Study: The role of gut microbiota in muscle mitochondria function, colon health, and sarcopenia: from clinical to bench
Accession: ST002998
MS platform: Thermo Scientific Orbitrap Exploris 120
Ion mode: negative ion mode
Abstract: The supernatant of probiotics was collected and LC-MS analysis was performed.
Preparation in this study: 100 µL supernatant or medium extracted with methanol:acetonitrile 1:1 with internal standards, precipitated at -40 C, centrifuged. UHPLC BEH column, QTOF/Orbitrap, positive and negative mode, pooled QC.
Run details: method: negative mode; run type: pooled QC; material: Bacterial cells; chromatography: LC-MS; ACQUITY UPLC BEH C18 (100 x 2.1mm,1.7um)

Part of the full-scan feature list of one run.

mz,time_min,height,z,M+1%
374.2,2.97,6.8e5,-,-
690.3,2.97,6.7e5,-,-
599.3,2.97,6.4e5,-,-
525.3,2.97,4.0e5,-,-
300.2,2.97,2.8e5,-,-
339.2,2.97,2.5e5,-,-
732.4,2.97,2.5e5,-,-
584.3,2.97,2.4e5,-,-
963.6,2.97,2.3e5,-,-
589.3,2.97,2.2e5,-,-
403.2,2.98,1.9e6,-,-
488.2,2.98,1.2e6,1,42
402.2,2.98,8.9e5,-,-
569.3,2.98,7.4e5,-,-
255.2,2.98,7.0e5,-,-
494.2,2.98,7.0e5,-,-
595.3,2.98,5.0e5,-,-
555.3,2.98,4.5e5,-,-
625.4,2.98,3.8e5,-,-
271.1,2.98,3.4e5,-,-
539.2,2.98,3.4e5,-,-
99.0,2.98,2.4e5,-,-
474.2,2.99,1.4e6,1,28
262.1,2.99,1.3e6,-,-
248.1,2.99,7.4e5,-,-
563.3,2.99,6.1e5,-,-
345.2,3.00,1.9e6,-,-
511.3,3.00,9.2e5,-,-
514.2,3.00,9.2e5,1,30
467.2,3.00,8.2e5,-,-
417.2,3.00,6.9e5,-,-
751.4,3.00,6.2e5,-,-
631.3,3.00,5.4e5,-,-
544.3,3.00,5.1e5,-,-
447.2,3.00,4.0e5,-,-
567.2,3.00,3.7e5,-,-
427.2,3.01,2.3e6,-,-
285.1,3.01,1.8e6,-,-
301.2,3.01,1.4e6,-,-
247.1,3.01,1.3e6,-,-
415.2,3.01,1.2e6,-,-
332.1,3.01,7.9e5,-,-
272.1,3.01,7.6e5,-,-
721.4,3.01,4.6e5,-,-
98.0,3.01,4.2e5,-,-
543.2,3.01,3.9e5,-,-
491.2,3.01,3.6e5,-,-
146.0,3.02,2.6e6,-,-
236.1,3.02,2.5e6,-,-
341.2,3.02,2.4e6,1,9
582.3,3.02,2.2e6,-,-
329.2,3.02,2.0e6,-,-
389.2,3.02,1.5e6,-,-
496.2,3.02,1.1e6,-,-
633.3,3.02,8.1e5,-,-
336.1,3.02,7.2e5,-,-
672.3,3.02,6.3e5,-,-
196.1,3.02,5.9e5,-,-
849.5,3.02,4.3e5,-,-
190.1,3.02,3.8e5,-,-
527.3,3.02,1.3e5,-,-
263.1,3.04,2.0e6,-,-
163.0,3.04,1.2e6,-,-
202.1,3.04,1.1e6,-,-
279.1,3.04,7.2e5,-,-
347.1,3.05,1.2e6,-,-
162.0,3.05,6.4e5,-,-
255.2,3.05,6.2e5,-,-
91.0,3.05,3.8e5,-,-
240.1,3.05,2.6e5,-,-
283.2,3.06,4.2e5,-,-
394.1,3.07,9.5e5,-,-
337.1,3.07,9.3e5,-,-
422.0,3.07,7.2e5,-,-
237.1,3.07,6.1e5,1,27
277.0,3.07,4.8e5,-,-
520.0,3.07,4.4e5,-,-
111.0,3.07,2.7e5,-,-
97.0,3.07,2.6e5,-,-
187.1,3.07,1.4e5,-,-
574.3,3.08,1.7e6,1,38
185.1,3.08,1.3e6,-,-
435.0,3.08,6.2e5,-,-
548.2,3.08,2.7e5,-,-
126.1,3.08,1.9e5,-,-
312.0,3.08,1.4e5,-,-
96.0,3.08,9.8e4,-,-
271.1,3.09,1.3e6,-,-
228.1,3.09,1.2e6,-,-
612.3,3.09,9.3e5,1,36
480.9,3.09,9.2e4,-,-
842.8,3.10,1.1e6,1,20
748.9,3.10,2.4e5,-,-
1038.8,3.10,1.7e5,-,-
982.7,3.10,1.6e5,-,-
1040.8,3.10,1.2e5,-,-
506.0,3.11,2.6e6,1,30
648.9,3.11,2.3e6,1,16
744.9,3.11,2.2e6,1,21
603.9,3.11,1.8e6,1,17
746.9,3.11,1.2e6,-,-
701.9,3.11,1.1e6,1,17
140.0,3.11,1.0e6,-,-
508.0,3.11,8.1e5,1,30
605.9,3.11,6.6e5,1,23
844.8,3.11,6.3e5,1,23
799.9,3.11,5.9e5,-,-
454.9,3.11,5.8e5,-,-
703.9,3.11,5.4e5,-,-
784.8,3.11,4.1e5,-,-
940.8,3.11,3.7e5,-,-
335.9,3.11,3.5e5,-,-
801.9,3.11,3.5e5,-,-
882.8,3.11,3.1e5,-,-
897.9,3.11,3.0e5,-,-
433.9,3.11,3.0e5,-,-
786.8,3.11,2.7e5,-,-
942.8,3.11,2.6e5,-,-
884.8,3.11,2.5e5,-,-
589.2,3.11,2.3e5,-,-
464.1,3.11,1.8e5,-,-
436.9,3.11,1.6e5,-,-
531.9,3.11,1.5e5,-,-
195.0,3.11,1.3e5,-,-
1080.7,3.11,1.2e5,-,-
453.2,3.12,1.4e6,-,-
310.9,3.12,7.2e5,-,-
686.8,3.12,6.5e5,1,18
491.2,3.12,5.9e5,-,-
588.8,3.12,4.4e5,-,-
688.8,3.12,3.5e5,-,-
590.8,3.12,2.7e5,-,-
980.7,3.12,1.9e5,-,-
630.3,3.12,1.9e5,-,-
312.9,3.12,1.7e5,-,-
481.1,3.12,1.5e5,-,-
874.4,3.12,9.4e4,-,-
315.2,3.14,6.5e5,-,-
836.4,3.14,4.5e5,1,53
184.1,3.14,3.7e5,-,-
450.0,3.14,3.4e5,-,-
382.1,3.14,1.2e5,-,-
274.1,3.15,1.0e6,-,-
297.1,3.15,3.7e5,-,-
239.1,3.16,9.0e5,-,-
269.1,3.16,7.1e5,-,-
160.1,3.16,7.0e5,-,-
217.0,3.16,6.2e5,-,-
354.2,3.16,5.5e5,-,-
277.0,3.16,5.5e5,-,-
177.0,3.16,5.4e5,-,-
296.1,3.16,3.7e5,-,-
293.0,3.16,1.6e5,-,-
392.9,3.16,1.3e5,-,-
470.2,3.17,2.6e6,1,22
202.1,3.17,2.3e6,1,11
145.1,3.17,2.2e6,-,-
633.3,3.17,2.2e6,1,35
580.3,3.17,1.8e6,1,28
469.2,3.17,1.6e6,-,-
331.2,3.17,1.6e6,1,13
267.1,3.17,1.4e6,1,14
584.3,3.17,1.4e6,1,24
341.2,3.17,1.2e6,-,-
287.1,3.17,1.2e6,-,-
133.1,3.17,1.1e6,-,-
207.1,3.17,1.1e6,-,-
393.2,3.17,9.4e5,-,-
594.3,3.17,9.3e5,1,28
487.3,3.17,9.2e5,1,18
338.2,3.17,8.5e5,-,-
247.1,3.17,8.2e5,1,11
284.2,3.17,7.8e5,-,-
435.2,3.17,7.7e5,-,-
355.2,3.17,7.2e5,-,-
371.2,3.17,7.1e5,-,-
1077.6,3.17,6.6e5,-,-
503.2,3.17,6.6e5,-,-
544.2,3.17,6.3e5,1,19
601.3,3.17,6.3e5,1,46
475.2,3.17,6.1e5,1,18
522.3,3.17,6.1e5,-,-
447.2,3.17,5.3e5,-,-
787.3,3.17,5.1e5,1,50
484.2,3.17,5.0e5,-,-
326.1,3.17,4.8e5,-,-
610.3,3.17,4.7e5,1,34
457.2,3.17,4.5e5,-,-
206.1,3.17,4.5e5,-,-
416.2,3.17,4.2e5,-,-
686.3,3.17,4.1e5,-,-
191.1,3.17,3.9e5,-,-
320.2,3.17,3.5e5,-,-
390.1,3.17,3.4e5,-,-
645.4,3.17,3.1e5,-,-
538.8,3.17,2.8e5,-,-
513.3,3.17,2.8e5,-,-
83.0,3.17,2.7e5,-,-
610.8,3.17,2.6e5,-,-
608.3,3.17,2.5e5,-,-
359.7,3.17,2.4e5,-,-
373.0,3.17,2.4e5,-,-
152.0,3.17,2.4e5,-,-
365.2,3.17,2.4e5,-,-
579.8,3.17,2.3e5,-,-
438.2,3.17,2.3e5,-,-
246.0,3.17,2.2e5,-,-
83.3,3.17,2.2e5,-,-
598.3,3.17,2.1e5,-,-
482.3,3.17,2.1e5,-,-
314.2,3.17,2.0e5,-,-
452.3,3.17,1.8e5,-,-
583.8,3.17,1.8e5,-,-
374.7,3.17,1.7e5,-,-
775.3,3.17,1.7e5,-,-
169.1,3.17,1.6e5,-,-
298.1,3.17,1.6e5,-,-
309.2,3.17,1.5e5,-,-
528.3,3.17,1.4e5,-,-
537.3,3.17,1.2e5,-,-
720.4,3.17,1.1e5,-,-
132.0,3.17,1.1e5,-,-
372.2,3.18,1.8e6,1,18
378.2,3.18,1.4e6,-,-
1122.6,3.18,1.4e6,1,68
358.2,3.18,1.4e6,-,-
196.1,3.18,1.3e6,-,-
105.0,3.18,1.2e6,-,-
233.0,3.18,9.1e5,-,-
375.2,3.18,8.0e5,-,-
420.2,3.18,7.9e5,1,22
415.2,3.18,7.8e5,-,-
770.3,3.18,7.1e5,1,47
812.4,3.18,6.0e5,1,40
342.2,3.18,6.0e5,-,-
217.1,3.18,5.7e5,-,-
500.2,3.18,5.5e5,-,-
450.2,3.18,4.7e5,-,-
318.1,3.18,3.9e5,-,-
456.2,3.18,3.4e5,-,-
392.2,3.18,3.4e5,-,-
367.1,3.18,3.3e5,-,-
236.1,3.18,3.1e5,-,-
402.2,3.18,3.0e5,-,-
389.2,3.18,2.3e5,-,-
162.0,3.18,2.0e5,-,-
271.1,3.18,2.0e5,-,-
976.5,3.18,1.7e5,-,-
526.3,3.18,1.5e5,-,-
211.1,3.18,1.4e5,-,-
1160.6,3.18,1.2e5,1,71
532.2,3.18,1.1e5,-,-
223.0,3.18,1.0e5,-,-
291.1,3.19,1.6e6,-,-
256.1,3.19,1.6e6,-,-
100.0,3.19,1.3e5,-,-
126.1,3.19,1.3e5,-,-
379.2,3.20,2.3e6,1,18
182.1,3.20,2.0e6,-,-
428.2,3.20,1.8e6,-,-
396.1,3.20,1.7e6,-,-
188.1,3.20,1.7e6,-,-
228.1,3.20,1.4e6,-,-
329.1,3.20,1.3e6,-,-
163.1,3.20,1.3e6,-,-
290.1,3.20,9.8e5,-,-
462.2,3.20,9.6e5,-,-
74.7,3.20,6.3e5,-,-
306.1,3.20,6.3e5,-,-
751.4,3.20,6.2e5,-,-
538.3,3.20,5.9e5,1,13
339.1,3.20,5.3e5,-,-
1078.6,3.20,4.5e5,1,40
198.1,3.20,3.9e5,-,-
243.1,3.20,3.0e5,-,-
91.0,3.20,1.3e5,-,-
266.1,3.20,1.2e5,-,-
710.3,3.20,1.2e5,-,-
274.1,3.21,1.5e6,-,-
463.2,3.21,6.5e5,-,-
596.3,3.21,1.5e5,-,-
81.0,3.21,1.4e5,-,-
90.0,3.22,4.0e5,-,-
118.1,3.22,3.2e5,-,-
252.1,3.24,2.6e6,-,-
493.2,3.24,2.6e6,1,19
145.1,3.24,2.2e6,-,-
576.3,3.24,1.8e6,1,32
587.3,3.24,1.3e6,1,30
327.1,3.24,1.2e6,-,-
193.1,3.24,9.8e5,-,-
303.1,3.24,9.5e5,-,-
363.1,3.24,9.3e5,-,-
502.2,3.24,8.0e5,-,-
155.0,3.24,7.5e5,-,-
102.1,3.24,3.6e5,-,-
482.3,3.24,3.0e5,-,-
204.1,3.24,3.0e5,-,-
560.2,3.24,3.0e5,-,-
582.3,3.24,2.9e5,-,-
322.1,3.24,2.5e5,-,-
651.3,3.24,2.5e5,-,-
111.0,3.24,2.2e5,-,-
275.1,3.25,2.3e6,-,-
165.0,3.25,2.2e6,-,-
175.1,3.25,1.6e6,1,8
328.2,3.25,1.4e6,-,-
573.3,3.25,8.2e5,-,-
519.2,3.25,7.0e5,1,37
299.0,3.25,6.7e5,-,-
330.1,3.25,6.5e5,-,-
235.1,3.25,5.5e5,-,-
247.0,3.25,5.4e5,-,-
376.2,3.25,3.0e5,-,-
227.1,3.25,2.4e5,-,-
405.2,3.25,1.9e5,-,-
321.1,3.25,1.8e5,-,-
281.2,3.25,1.8e5,-,-
424.1,3.25,1.1e5,-,-
415.2,3.26,1.4e6,-,-
276.1,3.26,1.3e6,-,-
209.1,3.26,1.2e6,-,-
540.3,3.26,1.2e6,1,28
412.2,3.26,1.0e6,-,-
385.2,3.26,8.8e5,1,31
255.2,3.26,7.4e5,-,-
359.2,3.26,7.2e5,-,-
508.2,3.26,6.4e5,1,25
484.2,3.26,6.0e5,-,-
560.3,3.26,5.7e5,-,-
449.7,3.26,5.4e5,-,-
674.3,3.26,5.1e5,-,-
390.2,3.26,5.0e5,-,-
153.1,3.26,5.0e5,-,-
477.2,3.26,4.9e5,-,-
337.2,3.26,4.8e5,-,-
283.3,3.26,4.8e5,-,-
408.2,3.26,4.7e5,-,-
218.1,3.26,4.5e5,-,-
347.1,3.26,4.1e5,-,-
243.1,3.26,3.8e5,-,-
74.0,3.26,3.7e5,-,-
497.2,3.26,3.5e5,-,-
361.2,3.26,3.4e5,-,-
353.1,3.26,3.4e5,-,-
611.3,3.26,3.3e5,-,-
441.2,3.26,3.1e5,-,-
501.2,3.26,3.0e5,-,-
479.2,3.26,3.0e5,-,-
308.1,3.26,2.9e5,-,-
563.2,3.26,2.6e5,-,-
400.2,3.26,2.6e5,-,-
351.1,3.26,2.4e5,-,-
595.2,3.26,2.3e5,-,-
398.2,3.26,2.3e5,-,-
389.2,3.26,2.2e5,-,-
348.1,3.26,2.2e5,-,-
514.2,3.26,2.2e5,-,-
806.4,3.26,1.9e5,-,-
724.4,3.26,1.8e5,-,-
197.1,3.26,1.7e5,-,-
110.0,3.26,1.6e5,-,-
465.2,3.26,1.5e5,-,-
548.3,3.26,1.4e5,-,-
460.2,3.26,1.2e5,-,-
965.4,3.26,1.1e5,-,-
861.4,3.26,1.1e5,-,-
213.1,3.27,1.3e6,-,-
1023.6,3.27,1.2e6,1,58
239.1,3.27,1.1e6,-,-
84.0,3.27,9.2e5,-,-
526.3,3.27,6.7e5,1,35
794.4,3.27,6.6e5,1,40
403.2,3.27,5.9e5,-,-
483.2,3.27,5.8e5,-,-
365.2,3.27,5.7e5,-,-
590.3,3.27,5.5e5,1,31
270.1,3.27,5.1e5,-,-
399.2,3.27,4.8e5,-,-
377.2,3.27,4.5e5,-,-
658.9,3.27,4.4e5,-,-
324.2,3.27,4.2e5,-,-
250.1,3.27,4.2e5,-,-
618.3,3.27,4.0e5,-,-
84.2,3.27,3.7e5,-,-
422.2,3.27,3.6e5,-,-
196.1,3.27,3.5e5,-,-
810.4,3.27,3.5e5,-,-
659.4,3.27,3.3e5,-,-
486.2,3.27,3.3e5,-,-
572.3,3.27,2.7e5,-,-
285.0,3.27,2.4e5,-,-
632.3,3.27,2.2e5,-,-
609.2,3.27,1.6e5,-,-
310.1,3.27,1.5e5,-,-
333.1,3.27,1.5e5,-,-
621.3,3.27,1.3e5,1,64
297.2,3.27,1.2e5,-,-
451.2,3.27,1.2e5,-,-
547.3,3.27,1.2e5,-,-
